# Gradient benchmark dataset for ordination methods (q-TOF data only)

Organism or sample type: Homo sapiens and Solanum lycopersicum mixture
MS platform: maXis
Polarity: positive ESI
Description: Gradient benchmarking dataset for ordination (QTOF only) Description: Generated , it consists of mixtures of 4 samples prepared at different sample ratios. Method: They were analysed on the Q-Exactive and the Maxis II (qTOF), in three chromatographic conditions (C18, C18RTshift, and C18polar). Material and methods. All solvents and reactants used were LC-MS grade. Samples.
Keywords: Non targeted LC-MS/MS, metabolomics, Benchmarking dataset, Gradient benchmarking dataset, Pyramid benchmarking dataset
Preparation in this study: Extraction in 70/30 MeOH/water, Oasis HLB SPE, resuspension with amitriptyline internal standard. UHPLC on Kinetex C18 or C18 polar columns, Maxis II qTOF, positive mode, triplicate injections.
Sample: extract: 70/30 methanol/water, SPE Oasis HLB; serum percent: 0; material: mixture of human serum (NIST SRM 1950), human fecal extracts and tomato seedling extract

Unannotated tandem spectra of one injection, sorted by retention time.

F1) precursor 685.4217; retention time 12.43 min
m/z 95.085|46, 109.097|39, 121.097|21, 123.044|22, 136.124|23, 145.101|21, 169.025|19, 173.125|25, 215.179|19, 217.197|21, 275.210|24, 311.256|33, 313.274|37, 317.256|20, 337.277|25, 418.988|20, 571.463|46, 572.470|34, 573.490|100, 574.505|28, 575.505|58, 576.504|22.

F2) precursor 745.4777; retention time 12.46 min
m/z 97.029|4, 134.982|4, 184.072|32, 185.075|5, 237.221|5, 262.252|5, 307.216|4, 324.324|4, 337.271|6, 381.306|4, 384.258|4, 491.264|32, 492.263|11, 495.297|21, 496.293|12, 550.516|15, 551.523|5, 575.502|4, 617.445|4, 623.430|4, 743.397|4, 745.484|100.

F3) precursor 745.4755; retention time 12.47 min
m/z 95.080|1, 97.026|2, 135.116|3, 145.052|2, 163.141|1, 184.071|12, 262.252|2, 264.264|2, 275.237|2, 307.225|4, 311.254|4, 324.332|2, 491.261|25, 492.265|6, 495.296|7, 496.292|4, 539.998|2, 550.521|4, 551.528|2, 617.446|2, 745.484|100.

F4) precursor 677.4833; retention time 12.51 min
m/z 197.077|78, 289.139|36, 299.152|34, 347.182|38, 355.258|38, 370.344|97, 371.353|36, 405.338|37, 517.419|81, 674.508|37, 675.516|100.

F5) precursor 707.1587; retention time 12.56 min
m/z 134.980|2, 223.064|7, 225.041|3, 226.053|3, 285.010|5, 286.007|4, 287.012|3, 299.059|6, 300.068|3, 301.059|4, 355.070|5, 356.069|7, 357.069|8, 358.072|3, 359.031|2, 360.031|2, 361.028|6, 371.101|2, 431.082|3, 551.324|2, 595.470|7, 707.169|100.

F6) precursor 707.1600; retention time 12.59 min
m/z 134.982|2, 167.056|2, 223.062|5, 224.064|2, 225.046|3, 285.009|4, 286.007|2, 287.009|2, 299.062|6, 300.062|3, 301.058|3, 355.069|6, 356.072|6, 357.069|8, 358.068|3, 359.028|4, 360.028|3, 361.023|5, 362.025|2, 373.098|2, 431.087|3, 707.168|100.

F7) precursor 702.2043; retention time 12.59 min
m/z 167.055|9, 223.063|47, 224.064|8, 225.043|22, 266.999|8, 281.052|12, 285.010|37, 286.009|10, 297.083|10, 299.061|56, 300.061|14, 301.059|7, 341.017|13, 355.069|100, 356.071|33, 357.068|18, 359.027|49, 360.028|15, 361.025|8, 371.102|15, 429.089|16, 430.090|7.

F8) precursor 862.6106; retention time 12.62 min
m/z 252.266|6, 264.267|100, 265.269|20, 282.277|20, 341.307|3, 490.504|4, 502.496|11, 520.507|34, 521.513|11, 844.601|4, 845.613|3.

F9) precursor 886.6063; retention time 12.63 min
m/z 323.274|5, 341.283|16, 357.275|17, 358.281|5, 492.304|3, 494.323|100, 495.328|31, 496.330|3, 851.587|4, 884.605|25, 886.609|5.

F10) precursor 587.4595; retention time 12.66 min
m/z 107.086|14, 109.100|16, 119.083|16, 121.101|20, 123.117|18, 131.084|18, 133.101|16, 135.116|22, 147.116|17, 149.132|26, 161.133|19, 173.132|15, 175.149|21, 259.207|16, 261.221|27, 309.244|33, 311.256|15, 335.259|24, 495.414|19, 569.462|18, 570.461|14, 587.465|100.

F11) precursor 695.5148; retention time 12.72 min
m/z 86.089|30, 116.999|31, 133.098|46, 155.100|32, 249.123|38, 253.163|30, 262.254|100, 286.040|31, 319.228|70, 401.274|50, 423.291|30, 513.236|30, 522.524|33, 552.534|54, 693.523|44.

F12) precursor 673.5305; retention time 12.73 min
m/z 135.115|4, 145.099|7, 149.132|9, 161.132|6, 163.148|4, 199.148|9, 215.180|8, 227.144|8, 233.189|4, 245.152|19, 255.175|4, 259.168|7, 265.256|4, 309.256|60, 310.261|15, 319.241|6, 337.251|36, 338.257|7, 355.263|100, 356.267|25, 357.274|5, 373.278|5.

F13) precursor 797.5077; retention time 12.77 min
m/z 149.133|2, 169.051|2, 181.081|2, 184.076|15, 243.067|2, 284.813|3, 335.261|3, 401.263|3, 402.271|4, 435.234|2, 519.287|27, 520.300|7, 521.311|3, 538.525|4, 631.488|2, 635.502|2, 793.555|2, 794.448|3, 794.544|4, 794.579|5, 795.551|6, 797.518|100.

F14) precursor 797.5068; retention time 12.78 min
m/z 127.039|1, 145.049|1, 184.071|4, 185.041|1, 261.222|1, 335.256|3, 336.261|1, 401.268|1, 497.309|2, 519.294|30, 520.295|9, 521.295|1, 794.568|3, 795.576|1, 797.517|100.

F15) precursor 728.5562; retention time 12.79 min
m/z 121.098|7, 133.097|5, 184.070|6, 247.242|8, 259.242|19, 264.268|5, 272.255|12, 276.268|100, 277.270|16, 294.280|8, 350.305|6, 368.315|10, 518.490|5, 530.492|12, 531.497|7, 532.510|8, 548.509|13, 622.034|5, 685.435|17, 686.444|13, 710.558|4, 726.536|6.

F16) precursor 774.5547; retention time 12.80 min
m/z 107.083|8, 109.098|10, 133.103|9, 145.102|8, 159.116|8, 173.130|9, 184.074|10, 187.147|7, 261.219|24, 301.253|8, 313.273|44, 335.258|100, 336.263|21, 351.231|7, 364.322|23, 365.324|8, 369.243|13, 613.483|21, 614.490|9, 757.525|7, 771.512|11, 772.499|10.

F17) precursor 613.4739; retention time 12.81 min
m/z 95.085|11, 107.084|10, 109.100|13, 121.100|16, 133.100|15, 135.116|17, 145.100|13, 147.115|16, 149.130|12, 159.115|14, 161.131|13, 163.148|11, 173.132|18, 243.209|10, 259.205|18, 261.221|34, 333.241|12, 335.258|41, 337.271|19, 595.470|22, 596.474|11, 613.482|100.

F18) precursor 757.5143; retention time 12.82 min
m/z 95.084|10, 107.088|9, 109.101|9, 121.101|9, 131.085|10, 135.114|8, 147.114|18, 149.133|11, 159.114|11, 161.131|15, 171.115|12, 173.129|8, 184.072|100, 259.203|10, 261.222|23, 273.220|8, 301.216|13, 327.231|8, 335.257|31, 369.240|15, 479.302|10, 755.540|8.

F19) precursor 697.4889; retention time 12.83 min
m/z 250.254|4, 262.253|100, 263.255|14, 280.263|11, 319.223|5, 401.264|30, 402.269|6, 500.475|5, 518.489|6, 519.494|4, 695.516|5.

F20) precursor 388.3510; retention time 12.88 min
m/z 107.068|15, 122.044|6, 122.096|70, 123.090|7, 150.140|6, 177.980|5, 388.355|100.

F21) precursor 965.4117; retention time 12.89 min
m/z 248.044|4, 335.250|4, 519.294|11, 520.286|6, 697.551|4, 797.516|100, 798.519|49, 799.526|17.

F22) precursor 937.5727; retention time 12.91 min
m/z 121.063|22, 209.078|18, 659.342|17, 681.356|20, 715.505|15, 797.516|100, 798.517|54, 799.518|29, 935.163|24.

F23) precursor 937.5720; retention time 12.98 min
m/z 313.277|1, 659.361|4, 660.362|1, 681.345|8, 682.346|3, 775.533|1, 776.538|1, 937.586|100.

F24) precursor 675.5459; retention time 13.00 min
m/z 95.085|4, 109.098|6, 135.116|4, 149.133|6, 161.133|5, 163.148|6, 177.164|5, 189.162|5, 195.138|5, 201.163|5, 211.147|8, 217.194|6, 221.153|6, 244.227|4, 247.168|13, 248.170|7, 261.184|8, 265.252|6, 275.198|4, 339.264|12, 357.278|100, 358.283|17.

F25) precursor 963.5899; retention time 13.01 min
m/z 158.129|2, 162.015|2, 313.270|5, 574.464|2, 683.361|8, 684.361|3, 960.663|2, 963.601|100.

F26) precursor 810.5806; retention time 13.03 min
m/z 135.118|3, 136.041|4, 163.146|4, 177.124|4, 184.073|100, 185.081|7, 187.143|4, 189.131|3, 189.161|3, 203.181|4, 215.181|5, 236.091|7, 297.255|4, 321.258|10, 322.260|4, 330.173|4, 339.266|19, 340.277|3, 396.221|3, 492.309|54, 493.309|21, 494.318|5.

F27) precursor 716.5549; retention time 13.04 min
m/z 135.114|8, 169.025|6, 184.073|8, 193.158|4, 201.168|4, 243.182|5, 247.237|7, 252.262|21, 253.279|5, 264.225|4, 264.267|100, 265.271|27, 272.266|6, 282.279|14, 305.168|6, 307.191|5, 414.255|4, 435.279|5, 518.484|15, 520.501|7, 713.540|7, 714.511|5.

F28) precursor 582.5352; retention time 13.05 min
m/z 148.120|4, 185.131|3, 205.194|4, 209.074|4, 237.109|4, 252.267|10, 264.268|100, 265.273|12, 266.272|7, 282.283|20, 528.511|4, 558.022|6.

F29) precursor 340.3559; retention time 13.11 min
m/z 88.073|4, 95.086|5, 102.091|16, 107.080|5, 111.077|5, 121.100|5, 128.104|7, 137.129|5, 149.126|4, 163.143|5, 186.183|4, 198.180|7, 214.216|4, 256.261|4, 284.301|7, 338.349|6, 340.357|100.

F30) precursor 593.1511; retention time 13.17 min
m/z 147.063|12, 149.042|10, 167.059|9, 181.086|6, 221.082|12, 225.040|7, 239.096|23, 267.000|8, 279.122|6, 281.054|8, 285.008|43, 286.006|10, 291.225|6, 299.062|22, 300.062|9, 309.328|16, 310.311|100, 311.315|19, 312.311|6, 327.323|12, 355.072|20, 356.067|7.
